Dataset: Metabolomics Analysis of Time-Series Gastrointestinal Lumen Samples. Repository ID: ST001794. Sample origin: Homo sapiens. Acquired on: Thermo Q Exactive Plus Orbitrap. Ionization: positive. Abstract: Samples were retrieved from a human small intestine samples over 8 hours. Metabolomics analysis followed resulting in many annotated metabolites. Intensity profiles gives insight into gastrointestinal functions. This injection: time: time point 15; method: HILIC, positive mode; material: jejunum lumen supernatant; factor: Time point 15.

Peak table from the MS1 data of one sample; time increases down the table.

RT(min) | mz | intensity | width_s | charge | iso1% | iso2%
5.68 | 466.3170 | 2.7e5 | 5 | 1 | 26 | -
5.69 | 214.0319 | 6.3e5 | 10 | - | - | -
5.69 | 495.3806 | 5.2e5 | 14 | - | - | -
5.69 | 210.1132 | 3.7e5 | 9 | 1 | 12 | -
5.69 | 160.2011 | 3.3e5 | 3 | - | - | -
5.70 | 74.0966 | 1.7e6 | 4 | - | - | -
5.70 | 384.1511 | 6.7e5 | 3 | 1 | 18 | -
5.70 | 412.1825 | 6.2e5 | 3 | 1 | 16 | -
5.70 | 182.0818 | 3.5e5 | 8 | - | - | -
5.70 | 377.2809 | 3.2e5 | 2 | - | - | -
5.70 | 168.1024 | 3.1e5 | 5 | - | - | -
5.70 | 266.1395 | 2.5e5 | 5 | - | - | -
5.70 | 312.1311 | 2.1e6 | 3 | 1 | 12 | -
5.70 | 175.1082 | 4.8e5 | 2 | - | - | -
5.70 | 180.0883 | 3.5e5 | 3 | - | - | -
5.70 | 374.2549 | 3.0e5 | 3 | 1 | 26 | -
5.71 | 102.1280 | 1.1e6 | 7 | - | - | -
5.71 | 247.1448 | 9.6e5 | 3 | 1 | 16 | -
5.71 | 548.3445 | 7.6e5 | 2 | 1 | 30 | -
5.71 | 292.1552 | 4.1e5 | 3 | 1 | 10 | -
5.71 | 214.1444 | 3.9e5 | 7 | - | - | -
5.71 | 246.1341 | 2.4e5 | 11 | - | - | -
5.72 | 139.0254 | 9.9e5 | 15 | - | - | -
5.72 | 156.0520 | 4.7e5 | 11 | - | - | -
5.72 | 574.3607 | 3.7e5 | 3 | - | - | -
5.72 | 634.4192 | 3.4e5 | 2 | 1 | 48 | -
5.72 | 546.3288 | 3.0e5 | 4 | 1 | 33 | -
5.72 | 151.0871 | 2.4e5 | 4 | - | - | -
5.73 | 288.1239 | 1.6e6 | 3 | 1 | 16 | -
5.74 | 538.3211 | 4.6e5 | 2 | - | - | -
5.74 | 601.3899 | 3.8e5 | 2 | - | - | -
5.74 | 578.3139 | 3.7e5 | 2 | 1 | 30 | -
5.74 | 573.3585 | 2.6e5 | 3 | - | - | -
5.74 | 509.3601 | 9.2e5 | 5 | 1 | 31 | -
5.74 | 418.2631 | 4.6e5 | 3 | 1 | 27 | -
5.74 | 468.2502 | 2.7e5 | 3 | 1 | 37 | -
5.75 | 196.0975 | 1.7e6 | 5 | 1 | 11 | -
5.75 | 244.0975 | 3.2e5 | 26 | - | - | -
5.76 | 539.3243 | 2.2e6 | 2 | 1 | 36 | 6
5.76 | 154.0867 | 1.6e6 | 4 | 1 | 9 | -
5.76 | 102.1280 | 1.1e6 | 22 | - | - | -
5.76 | 401.3386 | 7.2e5 | 2 | 1 | 23 | -
5.76 | 298.1868 | 6.7e5 | 4 | 1 | 17 | -
5.76 | 352.1613 | 5.4e5 | 3 | 1 | 9 | -
5.76 | 275.1110 | 5.2e5 | 3 | - | - | -
5.76 | 270.1556 | 4.4e5 | 3 | - | - | -
5.76 | 486.2839 | 3.8e5 | 4 | 1 | 30 | -
5.76 | 204.0873 | 3.5e5 | 4 | - | - | -
5.76 | 596.3804 | 2.6e5 | 2 | - | - | -
5.76 | 219.1131 | 2.4e5 | 4 | - | - | -
5.77 | 481.3281 | 1.3e6 | 3 | - | - | -
5.77 | 528.3004 | 1.2e6 | 4 | 1 | 28 | -
5.77 | 245.0597 | 1.2e6 | 4 | 1 | 13 | 4
5.77 | 531.3116 | 7.2e5 | 2 | 1 | 34 | -
5.77 | 290.1177 | 5.9e5 | 4 | 1 | 17 | -
5.77 | 253.1290 | 3.4e5 | 3 | - | - | -
5.77 | 431.3853 | 3.1e5 | 38 | 1 | 33 | -
5.77 | 508.3394 | 2.9e5 | 3 | 1 | 27 | -
5.77 | 386.1833 | 2.3e5 | 2 | - | - | -
5.78 | 498.2612 | 9.9e5 | 2 | 1 | 35 | -
5.78 | 462.3226 | 9.2e5 | 3 | 1 | 28 | -
5.78 | 120.0810 | 5.8e5 | 3 | - | - | -
5.78 | 446.2910 | 5.0e5 | 3 | 1 | 33 | -
5.78 | 214.1504 | 4.7e5 | 6 | - | - | -
5.78 | 337.2243 | 4.5e5 | 2 | - | - | -
5.78 | 278.1617 | 4.1e5 | 3 | - | - | -
5.78 | 166.0868 | 3.5e5 | 15 | - | - | -
5.78 | 742.4654 | 3.2e5 | 2 | 1 | 46 | -
5.79 | 480.3331 | 6.5e5 | 3 | - | - | -
5.79 | 382.1989 | 3.3e5 | 3 | - | - | -
5.79 | 301.1529 | 2.5e5 | 2 | - | - | -
5.79 | 243.1346 | 5.8e5 | 5 | - | - | -
5.79 | 222.1132 | 4.6e5 | 10 | 1 | 15 | -
5.81 | 501.3369 | 1.7e6 | 2 | 1 | 31 | -
5.81 | 483.3266 | 9.7e5 | 2 | 1 | 28 | -
5.81 | 90.0916 | 8.7e5 | 3 | - | - | -
5.81 | 484.3103 | 6.4e5 | 2 | 1 | 26 | -
5.81 | 482.3284 | 5.2e5 | 4 | - | - | -
5.82 | 627.3883 | 8.7e5 | 3 | 1 | 34 | 9
5.82 | 238.1080 | 5.9e5 | 3 | - | - | -
5.82 | 579.2784 | 4.8e5 | 2 | 1 | 33 | -
5.82 | 488.2815 | 2.7e5 | 3 | - | - | -
5.82 | 271.1297 | 2.6e6 | 3 | 1 | 14 | -
5.82 | 312.1299 | 1.3e6 | 3 | 1 | 11 | -
5.82 | 340.1613 | 7.3e5 | 3 | 1 | 14 | -
5.82 | 118.0865 | 6.7e5 | 18 | - | - | -
5.82 | 214.1445 | 4.2e5 | 6 | - | - | -
5.82 | 229.1553 | 3.4e5 | 3 | - | - | -
5.82 | 520.3512 | 3.1e5 | 3 | - | - | -
5.82 | 480.3112 | 2.9e5 | 2 | - | - | -
5.83 | 165.1027 | 1.2e6 | 3 | 1 | 8 | -
5.83 | 533.3460 | 7.5e5 | 3 | 1 | 41 | -
5.83 | 317.0852 | 4.4e5 | 3 | - | - | -
5.83 | 130.0978 | 4.1e5 | 1 | - | - | -
5.84 | 77.0388 | 1.7e6 | 19 | - | - | -
5.84 | 702.4203 | 6.8e5 | 3 | 1 | 39 | -
5.84 | 497.2749 | 6.5e5 | 3 | 1 | 22 | -
5.84 | 399.3229 | 5.1e5 | 2 | 1 | 19 | -
5.84 | 214.0354 | 5.0e5 | 6 | - | - | -
5.84 | 224.0924 | 2.9e5 | 4 | - | - | -
5.84 | 546.2556 | 2.6e5 | 2 | - | - | -
5.84 | 206.0816 | 2.6e5 | 4 | - | - | -
5.85 | 528.3195 | 6.8e5 | 3 | 1 | 30 | -
5.85 | 214.1470 | 5.8e5 | 18 | - | - | -
5.86 | 118.0655 | 2.2e6 | 4 | - | - | -
5.86 | 468.2506 | 2.0e6 | 2 | 1 | 27 | -
5.86 | 126.0665 | 1.5e6 | 3 | 1 | 6 | -
5.86 | 220.1198 | 9.8e5 | 3 | 1 | 9 | -
5.86 | 242.1143 | 7.2e5 | 3 | 1 | 13 | -
5.86 | 208.0974 | 7.0e5 | 5 | 1 | 13 | -
5.86 | 60.0641 | 4.6e5 | 42 | - | - | -
5.86 | 478.2941 | 3.5e5 | 2 | - | - | -
5.86 | 260.1613 | 6.4e5 | 2 | - | - | -
5.86 | 628.3147 | 5.7e5 | 2 | 1 | 25 | -
5.86 | 100.0508 | 3.2e5 | 2 | - | - | -
5.86 | 232.1549 | 3.0e5 | 4 | - | - | -
5.86 | 839.2640 | 3.0e5 | 5 | 1 | 40 | -
5.87 | 395.2917 | 5.4e5 | 2 | 1 | 29 | -
5.87 | 454.2939 | 4.5e5 | 2 | - | - | -
5.87 | 498.2901 | 3.3e5 | 2 | 1 | 33 | -
5.88 | 401.3385 | 4.6e5 | 2 | 1 | 22 | -
5.88 | 406.1981 | 2.6e5 | 2 | 1 | 28 | -
5.88 | 480.2793 | 2.4e5 | 3 | 1 | 27 | -
5.89 | 177.0551 | 1.5e6 | 22 | - | - | -
5.90 | 74.0966 | 2.0e6 | 9 | - | - | -
5.90 | 70.0653 | 9.9e5 | 3 | 1 | 4 | -
5.90 | 112.0872 | 9.7e5 | 3 | - | - | -
5.90 | 591.3689 | 3.1e5 | 3 | 1 | 40 | -
5.90 | 158.1180 | 3.0e5 | 3 | - | - | -
5.90 | 180.1024 | 1.2e6 | 3 | 1 | 11 | -
5.90 | 505.2422 | 1.1e6 | 2 | 1 | 31 | -
5.90 | 137.1418 | 1.1e6 | 3 | 1 | 6 | -
5.90 | 612.4460 | 9.2e5 | 2 | 1 | 33 | -
5.90 | 313.1555 | 9.0e5 | 2 | 1 | 22 | -
5.90 | 285.1857 | 7.7e5 | 2 | 1 | 15 | -
5.90 | 560.3458 | 5.9e5 | 3 | - | - | -
5.90 | 576.3746 | 3.9e5 | 2 | - | - | -
5.90 | 303.1965 | 3.9e5 | 2 | - | - | -
5.90 | 561.3580 | 3.3e5 | 3 | 1 | 43 | -
5.90 | 77.1092 | 2.7e5 | 3 | - | - | -
5.90 | 521.2162 | 2.4e5 | 2 | - | - | -
5.91 | 83.0606 | 2.4e6 | 3 | - | - | -
5.91 | 60.0447 | 8.9e5 | 14 | - | - | -
5.91 | 443.3241 | 8.7e5 | 2 | 1 | 26 | -
5.91 | 353.1830 | 2.8e5 | 3 | - | - | -
5.91 | 498.2612 | 2.4e5 | 2 | - | - | -
5.92 | 402.3086 | 1.0e6 | 3 | 1 | 21 | -
5.92 | 166.0728 | 9.9e5 | 3 | - | - | -
5.92 | 214.0302 | 4.8e5 | 6 | - | - | -
5.92 | 389.3131 | 3.2e5 | 4 | - | - | -
5.92 | 388.2929 | 2.6e5 | 4 | 1 | 11 | -
5.93 | 118.0865 | 7.3e5 | 3 | - | - | -
5.93 | 438.2401 | 4.5e5 | 2 | 1 | 23 | -
5.93 | 366.2374 | 2.9e5 | 3 | - | - | -
5.95 | 118.0656 | 2.2e6 | 3 | - | - | -
5.95 | 277.1192 | 7.6e5 | 3 | 1 | 15 | -
5.95 | 241.2042 | 7.3e5 | 2 | 2 | 36 | -
5.95 | 528.3768 | 6.9e5 | 2 | 1 | 30 | -
5.96 | 462.2864 | 2.6e5 | 3 | 1 | 37 | -
5.97 | 204.0661 | 5.8e5 | 3 | - | - | -
5.97 | 189.1604 | 2.8e5 | 3 | - | - | -
5.98 | 74.0966 | 2.1e6 | 2 | - | - | -
5.98 | 210.1132 | 6.4e5 | 5 | 1 | 13 | -
5.98 | 536.3444 | 3.5e5 | 2 | 1 | 27 | -
5.99 | 698.4336 | 1.4e6 | 2 | 1 | 39 | 8
5.99 | 112.0508 | 9.3e5 | 3 | - | - | -
5.99 | 357.3010 | 8.2e5 | 2 | 1 | 21 | -
5.99 | 508.3129 | 6.9e5 | 3 | 1 | 30 | -
5.99 | 703.3885 | 6.4e5 | 2 | 1 | 35 | -
5.99 | 513.2682 | 4.5e5 | 2 | - | - | -
5.99 | 352.1668 | 3.7e5 | 3 | 1 | 25 | -
5.99 | 491.2863 | 3.6e5 | 3 | 1 | 35 | -
5.99 | 276.1351 | 2.8e5 | 3 | - | - | -
5.99 | 279.2328 | 2.5e5 | 2 | - | - | -
5.99 | 83.0606 | 2.2e6 | 2 | - | - | -
5.99 | 140.1556 | 3.0e5 | 3 | - | - | -
5.99 | 488.2998 | 2.9e5 | 3 | - | - | -
5.99 | 192.1025 | 2.8e5 | 4 | - | - | -
5.99 | 205.0978 | 2.6e5 | 4 | - | - | -
6.00 | 448.3070 | 6.7e5 | 3 | 1 | 30 | -
6.00 | 511.3757 | 4.0e5 | 3 | 1 | 40 | -
6.00 | 214.1436 | 2.5e5 | 2 | - | - | -
6.01 | 74.0966 | 2.0e6 | 3 | - | - | -
6.01 | 514.2849 | 9.6e5 | 2 | 1 | 25 | -
6.01 | 531.3113 | 7.7e5 | 3 | 1 | 35 | -
6.01 | 500.3457 | 7.4e5 | 3 | 1 | 26 | -
6.01 | 483.3443 | 5.2e5 | 3 | 1 | 27 | -
6.01 | 572.2716 | 2.9e5 | 3 | - | - | -
6.02 | 263.2378 | 1.4e6 | 2 | 1 | 20 | -
6.02 | 724.4498 | 1.2e6 | 2 | 1 | 39 | -
6.02 | 337.2746 | 1.1e6 | 2 | 1 | 23 | -
6.02 | 214.1498 | 5.9e5 | 6 | - | - | -
6.02 | 717.3477 | 5.0e5 | 3 | 1 | 44 | -
6.02 | 245.2272 | 4.3e5 | 2 | - | - | -
6.02 | 679.3917 | 3.7e5 | 2 | - | - | -
6.02 | 77.3779 | 3.4e5 | 2 | - | - | -
6.02 | 477.2607 | 3.2e5 | 3 | - | - | -
6.02 | 499.3278 | 2.8e5 | 2 | - | - | -
6.03 | 222.0769 | 3.1e5 | 3 | - | - | -
6.03 | 672.4185 | 2.5e5 | 2 | - | - | -
